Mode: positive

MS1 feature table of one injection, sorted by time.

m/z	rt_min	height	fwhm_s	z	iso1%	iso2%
696.602	17.06	9.4e1	11	-	-	-
483.444	17.06	8.7e1	5	-	-	-
790.583	17.06	8.2e1	4	-	-	-
484.475	17.06	7.2e1	5	-	-	-
706.684	17.06	6.7e1	13	-	-	-
403.296	17.06	6.5e1	7	-	-	-
795.544	17.06	4.5e1	4	-	-	-
459.338	17.07	1.2e2	18	-	-	-
464.406	17.07	1.2e2	3	-	-	-
481.428	17.07	1.2e2	28	-	-	-
610.162	17.07	9.2e1	11	-	-	-
102.088	17.07	8.3e1	10	-	-	-
481.328	17.07	7.8e1	3	-	-	-
702.661	17.07	7.7e1	9	-	-	-
413.265	17.07	5.4e1	7	-	-	-
442.425	17.07	4.7e1	7	-	-	-
519.438	17.08	1.4e2	8	-	-	-
685.567	17.08	1.0e2	4	-	-	-
429.303	17.08	8.5e1	11	-	-	-
420.338	17.08	8.4e1	5	-	-	-
407.323	17.08	8.2e1	9	-	-	-
772.208	17.08	5.6e1	7	-	-	-
466.410	17.09	1.4e2	2	-	-	-
654.566	17.09	1.3e2	6	-	-	-
670.580	17.09	1.3e2	5	-	-	-
623.599	17.09	1.2e2	14	-	-	-
544.462	17.09	1.2e2	10	-	-	-
502.414	17.09	9.3e1	5	-	-	-
415.288	17.09	9.3e1	6	-	-	-
540.422	17.09	9.0e1	7	-	-	-
639.499	17.09	8.0e1	6	-	-	-
652.522	17.09	7.5e1	4	-	-	-
639.630	17.09	6.1e1	10	-	-	-
619.421	17.09	5.4e1	4	-	-	-
734.688	17.09	4.6e1	6	-	-	-
856.684	17.09	3.5e1	4	-	-	-
702.522	17.10	1.4e2	32	-	-	-
525.492	17.10	1.3e2	8	-	-	-
335.272	17.10	1.2e2	43	-	-	-
463.384	17.10	1.1e2	18	-	-	-
422.356	17.10	7.7e1	7	-	-	-
446.335	17.10	7.3e1	7	-	-	-
625.511	17.10	7.3e1	3	-	-	-
336.286	17.10	5.8e1	9	-	-	-
369.311	17.10	5.5e1	5	-	-	-
511.384	17.10	5.3e1	6	-	-	-
427.386	17.10	5.2e1	11	-	-	-
507.444	17.11	1.4e2	20	-	-	-
684.575	17.11	1.3e2	3	-	-	-
505.422	17.11	1.2e2	16	-	-	-
543.435	17.11	1.2e2	12	-	-	-
489.394	17.11	1.2e2	7	-	-	-
712.600	17.11	1.2e2	8	-	-	-
484.468	17.11	9.9e1	7	-	-	-
746.541	17.11	9.9e1	13	-	-	-
437.367	17.11	9.6e1	17	-	-	-
423.344	17.11	9.1e1	10	-	-	-
381.313	17.11	8.9e1	43	-	-	-
702.666	17.11	7.8e1	18	-	-	-
729.602	17.11	7.4e1	7	-	-	-
457.336	17.11	6.4e1	9	-	-	-
513.498	17.11	5.8e1	4	-	-	-
424.360	17.12	1.4e2	8	-	-	-
539.502	17.12	1.4e2	6	-	-	-
498.383	17.12	1.3e2	7	-	-	-
547.479	17.12	1.2e2	4	-	-	-
495.445	17.12	1.2e2	13	-	-	-
467.407	17.12	1.0e2	3	-	-	-
449.365	17.12	9.8e1	4	-	-	-
447.346	17.12	9.5e1	28	-	-	-
641.540	17.12	9.4e1	9	-	-	-
383.321	17.12	7.5e1	12	-	-	-
710.629	17.12	7.4e1	4	-	-	-
689.650	17.12	6.6e1	6	-	-	-
412.375	17.12	5.6e1	10	-	-	-
369.306	17.12	5.5e1	13	-	-	-
732.523	17.12	5.4e1	5	-	-	-
660.471	17.12	5.2e1	7	-	-	-
458.352	17.12	4.4e1	7	-	-	-
523.479	17.12	1.3e2	5	-	-	-
544.454	17.12	1.3e2	7	-	-	-
465.395	17.12	1.2e2	21	-	-	-
598.510	17.12	1.2e2	4	-	-	-
516.428	17.12	1.1e2	20	-	-	-
447.341	17.12	9.0e1	4	-	-	-
514.415	17.12	8.7e1	14	-	-	-
677.630	17.12	8.3e1	4	-	-	-
790.568	17.12	6.7e1	5	-	-	-
555.551	17.12	6.6e1	9	-	-	-
732.703	17.12	4.6e1	8	-	-	-
519.447	17.13	1.2e2	4	-	-	-
599.499	17.13	1.1e2	7	-	-	-
498.482	17.13	1.1e2	6	1	34	-
746.529	17.13	9.6e1	6	-	-	-
488.389	17.13	9.2e1	5	-	-	-
690.663	17.13	8.7e1	3	-	-	-
497.463	17.13	8.7e1	10	-	-	-
554.440	17.13	8.3e1	5	-	-	-
399.301	17.13	8.2e1	4	-	-	-
533.345	17.13	5.9e1	6	-	-	-
418.320	17.13	4.1e1	7	-	-	-
591.380	17.13	4.0e1	5	-	-	-
103.957	17.13	3.6e1	4	-	-	-
609.579	17.14	1.4e2	6	-	-	-
565.531	17.14	1.4e2	8	-	-	-
479.414	17.14	1.2e2	23	-	-	-
569.450	17.14	1.2e2	4	-	-	-
516.436	17.14	1.1e2	5	-	-	-
653.529	17.14	8.2e1	6	-	-	-
474.386	17.14	7.7e1	6	-	-	-
406.327	17.14	6.0e1	5	-	-	-
705.507	17.14	6.0e1	3	-	-	-
182.188	17.14	3.9e1	9	-	-	-
672.610	17.15	1.1e2	11	-	-	-
439.382	17.15	1.1e2	43	-	-	-
515.414	17.15	9.7e1	4	-	-	-
429.305	17.15	8.4e1	3	-	-	-
744.565	17.15	7.8e1	4	-	-	-
639.530	17.15	7.0e1	5	-	-	-
661.482	17.15	6.8e1	15	-	-	-
435.355	17.15	6.6e1	5	-	-	-
674.620	17.16	1.4e2	31	-	-	-
521.460	17.16	1.4e2	35	-	-	-
539.512	17.16	1.4e2	4	-	-	-
512.501	17.16	1.4e2	19	-	-	-
567.543	17.16	1.4e2	13	-	-	-
598.492	17.16	1.2e2	5	-	-	-
545.448	17.16	1.2e2	3	-	-	-
511.480	17.16	1.1e2	27	-	-	-
502.409	17.16	1.0e2	7	-	-	-
411.348	17.16	7.4e1	4	-	-	-
527.517	17.16	7.0e1	6	-	-	-
486.372	17.16	5.8e1	6	-	-	-
367.304	17.16	5.7e1	12	-	-	-
768.652	17.16	5.4e1	4	-	-	-
472.362	17.16	5.0e1	16	-	-	-
719.670	17.16	4.7e1	2	-	-	-
539.406	17.16	4.7e1	4	-	-	-
528.532	17.16	4.5e1	6	-	-	-
626.534	17.17	1.3e2	13	-	-	-
698.591	17.17	1.2e2	6	-	-	-
688.639	17.17	1.1e2	8	-	-	-
481.423	17.17	1.0e2	4	-	-	-
616.447	17.17	9.9e1	12	-	-	-
405.307	17.17	8.5e1	37	-	-	-
707.471	17.17	6.8e1	7	-	-	-
738.632	17.17	6.7e1	4	-	-	-
471.345	17.17	5.6e1	4	-	-	-
384.337	17.17	4.2e1	5	-	-	-
629.522	17.17	1.3e2	6	-	-	-
581.559	17.17	1.3e2	5	-	-	-
475.380	17.17	9.6e1	5	-	-	-
682.606	17.17	8.7e1	8	-	-	-
313.230	17.17	7.7e1	15	-	-	-
417.303	17.17	6.9e1	5	-	-	-
707.486	17.17	6.0e1	5	-	-	-
377.299	17.17	5.2e1	5	-	-	-
431.319	17.17	4.8e1	2	-	-	-
801.604	17.17	4.2e1	4	-	-	-
647.590	17.18	1.2e2	16	-	-	-
462.390	17.18	9.1e1	10	-	-	-
488.402	17.18	8.5e1	3	-	-	-
704.669	17.18	7.6e1	8	-	-	-
540.413	17.18	7.4e1	6	-	-	-
536.146	17.18	5.9e1	7	-	-	-
772.590	17.18	5.4e1	4	-	-	-
708.694	17.18	5.1e1	3	-	-	-
481.330	17.18	3.8e1	5	-	-	-
473.353	17.19	1.1e2	14	-	-	-
585.473	17.19	1.1e2	9	-	-	-
661.618	17.19	8.3e1	10	-	-	-
470.449	17.19	8.2e1	10	-	-	-
667.531	17.19	6.0e1	5	-	-	-
601.499	17.20	1.4e2	5	-	-	-
512.498	17.20	1.4e2	22	1	40	-
695.488	17.20	1.3e2	5	-	-	-
587.488	17.20	1.2e2	5	-	-	-
503.402	17.20	1.2e2	6	-	-	-
525.494	17.20	1.2e2	18	-	-	-
490.419	17.20	1.1e2	18	-	-	-
449.368	17.20	1.1e2	40	-	-	-
462.384	17.20	1.0e2	25	-	-	-
668.582	17.20	1.0e2	7	-	-	-
651.634	17.20	7.6e1	9	-	-	-
744.546	17.20	7.5e1	3	-	-	-
444.333	17.20	5.9e1	9	-	-	-
584.589	17.20	5.8e1	7	-	-	-
611.164	17.20	5.1e1	4	-	-	-
714.666	17.20	4.8e1	3	-	-	-
542.539	17.20	4.5e1	4	-	-	-
774.548	17.20	3.7e1	4	-	-	-
619.562	17.21	1.4e2	9	-	-	-
731.474	17.21	1.2e2	7	-	-	-
747.518	17.21	1.1e2	8	-	-	-
680.466	17.21	1.1e2	3	-	-	-
448.375	17.21	8.7e1	10	-	-	-
736.535	17.21	8.4e1	3	1	69	-
423.333	17.21	7.7e1	4	-	-	-
547.477	17.22	1.3e2	9	-	-	-
698.581	17.22	1.1e2	8	-	-	-
467.413	17.22	1.0e2	16	-	-	-
663.631	17.22	9.2e1	10	-	-	-
474.379	17.22	8.9e1	25	-	-	-
685.414	17.22	8.8e1	4	-	-	-
408.352	17.22	8.8e1	5	-	-	-
486.381	17.22	7.5e1	25	-	-	-
705.512	17.22	7.4e1	6	-	-	-
706.497	17.22	5.8e1	6	-	-	-
497.374	17.22	5.4e1	6	-	-	-
442.423	17.22	5.1e1	4	-	-	-
542.418	17.23	1.4e2	6	-	-	-
466.420	17.23	1.3e2	4	-	-	-
391.280	17.23	1.3e2	10	-	-	-
557.435	17.23	1.2e2	5	-	-	-
443.321	17.23	1.0e2	11	-	-	-
685.425	17.23	8.8e1	6	-	-	-
669.558	17.23	8.4e1	6	-	-	-
718.669	17.23	7.3e1	7	-	-	-
426.395	17.23	7.1e1	3	-	-	-
660.490	17.23	5.9e1	4	-	-	-
511.380	17.23	4.9e1	4	-	-	-
760.545	17.23	4.3e1	4	-	-	-
760.184	17.23	3.9e1	5	-	-	-
481.426	17.23	1.1e2	2	-	-	-
467.405	17.23	1.1e2	6	-	-	-
629.547	17.23	1.1e2	5	-	-	-
423.345	17.23	9.3e1	8	-	-	-
720.676	17.23	7.0e1	3	-	-	-
705.673	17.23	5.5e1	3	-	-	-
322.288	17.23	5.2e1	16	-	-	-
444.340	17.23	5.0e1	4	-	-	-
543.431	17.24	1.2e2	12	-	-	-
658.598	17.24	1.2e2	23	-	-	-
475.384	17.24	1.2e2	31	-	-	-
451.384	17.24	1.2e2	27	-	-	-
497.457	17.24	1.1e2	5	-	-	-
420.329	17.24	9.4e1	7	-	-	-
655.546	17.24	9.0e1	3	-	-	-
488.393	17.24	8.3e1	5	-	-	-
474.384	17.24	8.1e1	5	-	-	-
397.331	17.24	7.6e1	20	-	-	-
399.306	17.24	6.8e1	7	-	-	-
146.981	17.24	6.5e1	56	-	-	-
385.280	17.24	4.3e1	4	-	-	-
635.405	17.24	3.6e1	4	-	-	-
424.363	17.25	1.4e2	3	-	-	-
464.402	17.25	1.3e2	54	-	-	-
674.633	17.25	1.2e2	6	-	-	-
557.444	17.25	1.2e2	5	-	-	-
645.590	17.25	8.8e1	5	-	-	-
422.357	17.25	8.3e1	8	-	-	-
460.361	17.25	7.0e1	5	-	-	-
471.350	17.25	6.1e1	7	-	-	-
368.310	17.25	5.2e1	3	-	-	-
418.322	17.25	3.8e1	4	-	-	-
595.571	17.26	1.4e2	15	-	-	-
664.643	17.26	1.3e2	13	-	-	-
545.453	17.26	1.2e2	28	-	-	-
429.304	17.26	1.0e2	19	-	-	-
489.392	17.26	1.0e2	7	-	-	-
437.369	17.26	9.8e1	13	-	-	-
706.668	17.26	7.8e1	4	-	-	-
352.294	17.26	4.1e1	4	-	-	-
607.574	17.27	1.4e2	7	-	-	-
509.463	17.27	1.3e2	30	-	-	-
366.311	17.27	1.2e2	32	-	-	-
603.532	17.27	1.2e2	9	-	-	-
663.624	17.27	9.1e1	9	-	-	-
569.450	17.27	9.0e1	8	-	-	-
704.675	17.27	8.4e1	4	-	-	-
484.478	17.27	6.9e1	12	-	-	-
499.492	17.27	4.4e1	8	-	-	-
461.365	17.28	1.2e2	33	-	-	-
513.401	17.28	1.1e2	25	-	-	-
473.362	17.28	9.9e1	4	-	-	-
611.599	17.28	7.9e1	7	-	-	-
710.616	17.28	7.3e1	10	-	-	-
421.333	17.28	7.1e1	6	-	-	-
718.687	17.28	7.0e1	16	-	-	-
385.286	17.28	5.5e1	4	-	-	-
768.669	17.28	5.4e1	3	-	-	-
427.380	17.28	5.4e1	7	-	-	-
406.327	17.28	5.0e1	3	-	-	-
377.306	17.28	4.3e1	2	-	-	-
229.139	17.28	4.0e1	3	-	-	-
635.603	17.28	1.3e2	5	-	-	-
463.384	17.28	1.2e2	13	-	-	-
544.455	17.28	1.2e2	5	-	-	-
599.495	17.28	1.1e2	9	-	-	-
627.515	17.28	1.1e2	12	-	-	-
694.663	17.28	1.1e2	6	-	-	-
583.468	17.28	9.2e1	7	-	-	-
540.423	17.28	7.8e1	6	-	-	-
754.628	17.28	7.7e1	12	-	-	-
744.556	17.28	6.5e1	3	-	-	-
577.376	17.28	5.9e1	9	-	-	-
542.545	17.28	5.8e1	8	-	-	-
403.293	17.28	5.1e1	12	-	-	-
675.506	17.28	4.5e1	3	-	-	-
744.697	17.28	4.0e1	7	-	-	-
533.459	17.29	1.4e2	56	-	-	-
619.571	17.29	1.2e2	15	-	-	-
395.327	17.29	9.0e1	37	-	-	-
102.088	17.29	7.4e1	18	-	-	-
619.438	17.29	7.1e1	4	-	-	-
383.325	17.29	6.4e1	16	-	-	-
705.498	17.29	5.9e1	3	-	-	-
398.354	17.29	5.6e1	7	-	-	-
457.334	17.29	5.4e1	8	-	-	-
689.176	17.29	4.9e1	4	-	-	-
539.402	17.29	4.8e1	6	-	-	-
182.188	17.29	4.2e1	12	-	-	-
485.377	17.30	1.3e2	4	-	-	-
450.388	17.30	1.2e2	15	-	-	-
704.660	17.30	9.3e1	5	-	-	-
456.434	17.30	6.8e1	15	-	-	-
336.285	17.30	4.9e1	3	-	-	-
512.404	17.31	1.4e2	4	-	-	-
672.610	17.31	1.1e2	3	-	-	-
519.445	17.31	1.1e2	3	-	-	-
561.497	17.31	1.1e2	5	-	-	-
688.182	17.31	8.3e1	6	-	-	-
411.349	17.31	7.6e1	22	-	-	-
697.568	17.31	7.3e1	8	-	-	-
650.629	17.32	1.3e2	2	-	-	-
465.396	17.32	1.3e2	8	-	-	-
726.623	17.32	8.4e1	7	-	-	-
533.351	17.32	8.0e1	6	-	-	-
486.387	17.32	7.8e1	7	-	-	-
695.523	17.32	7.7e1	4	-	-	-
406.322	17.32	5.7e1	10	-	-	-
609.580	17.33	1.4e2	11	-	-	-
558.472	17.33	1.4e2	12	-	-	-
583.576	17.33	1.1e2	21	-	-	-
474.382	17.33	7.8e1	3	-	-	-
352.297	17.33	5.2e1	6	-	-	-
674.624	17.34	1.4e2	36	-	-	-
517.422	17.34	1.1e2	4	-	-	-
652.643	17.34	1.1e2	8	-	-	-
495.445	17.34	1.1e2	10	-	-	-
490.421	17.34	1.1e2	5	-	-	-
666.656	17.34	9.0e1	8	-	-	-
425.364	17.34	8.4e1	27	-	-	-
655.537	17.34	8.1e1	5	-	-	-
673.605	17.34	8.1e1	6	-	-	-
444.332	17.34	5.4e1	11	-	-	-
431.322	17.34	4.9e1	8	-	-	-
441.350	17.34	1.3e2	4	-	-	-
451.383	17.34	1.2e2	31	-	-	-
459.336	17.34	1.1e2	16	-	-	-
649.608	17.34	1.1e2	5	-	-	-
693.469	17.34	8.4e1	7	-	-	-
660.473	17.34	7.6e1	5	-	-	-
653.527	17.34	7.3e1	4	-	-	-
500.400	17.34	7.1e1	12	-	-	-
425.372	17.34	6.7e1	4	-	-	-
948.686	17.34	6.5e1	5	1	81	-
705.507	17.34	6.5e1	4	-	-	-
431.314	17.34	6.3e1	9	-	-	-
999.255	17.34	4.8e1	3	-	-	-
505.425	17.35	1.4e2	17	-	-	-
633.576	17.35	1.4e2	17	-	-	-
547.473	17.35	1.3e2	10	-	-	-
544.458	17.35	1.2e2	9	-	-	-
623.603	17.35	9.9e1	5	-	-	-
380.318	17.35	9.5e1	11	-	-	-
448.370	17.35	8.7e1	17	-	-	-
469.364	17.35	8.3e1	5	-	-	-
716.540	17.35	7.8e1	4	-	-	-
420.333	17.35	7.6e1	10	-	-	-
426.394	17.35	6.7e1	4	-	-	-
742.573	17.35	6.7e1	4	-	-	-
527.524	17.35	6.5e1	14	-	-	-
291.247	17.35	5.9e1	12	-	-	-
368.301	17.35	5.9e1	6	-	-	-
514.509	17.35	5.1e1	4	-	-	-
670.566	17.36	1.4e2	4	-	-	-
466.412	17.36	1.4e2	11	-	-	-
527.413	17.36	1.2e2	10	-	-	-
629.524	17.36	1.2e2	3	-	-	-
612.150	17.36	8.3e1	5	-	-	-
555.540	17.36	6.6e1	3	-	-	-
833.203	17.36	6.0e1	5	-	-	-
673.507	17.36	5.3e1	3	-	-	-
513.497	17.36	5.2e1	4	-	-	-
570.586	17.36	5.1e1	7	-	-	-
499.484	17.36	4.9e1	4	-	-	-
215.125	17.36	4.7e1	13	-	-	-
906.679	17.36	4.5e1	4	-	-	-
495.439	17.37	1.3e2	11	-	-	-
904.659	17.37	1.2e2	6	-	-	-
584.473	17.37	1.2e2	5	-	-	-
678.634	17.37	1.2e2	4	-	-	-
609.594	17.37	1.0e2	5	-	-	-
909.624	17.37	9.2e1	5	-	-	-
659.600	17.37	8.4e1	14	-	-	-
354.277	17.37	5.8e1	4	-	-	-
759.565	17.37	5.8e1	6	-	-	-
1000.242	17.37	4.4e1	5	-	-	-
413.371	17.37	3.5e1	5	-	-	-
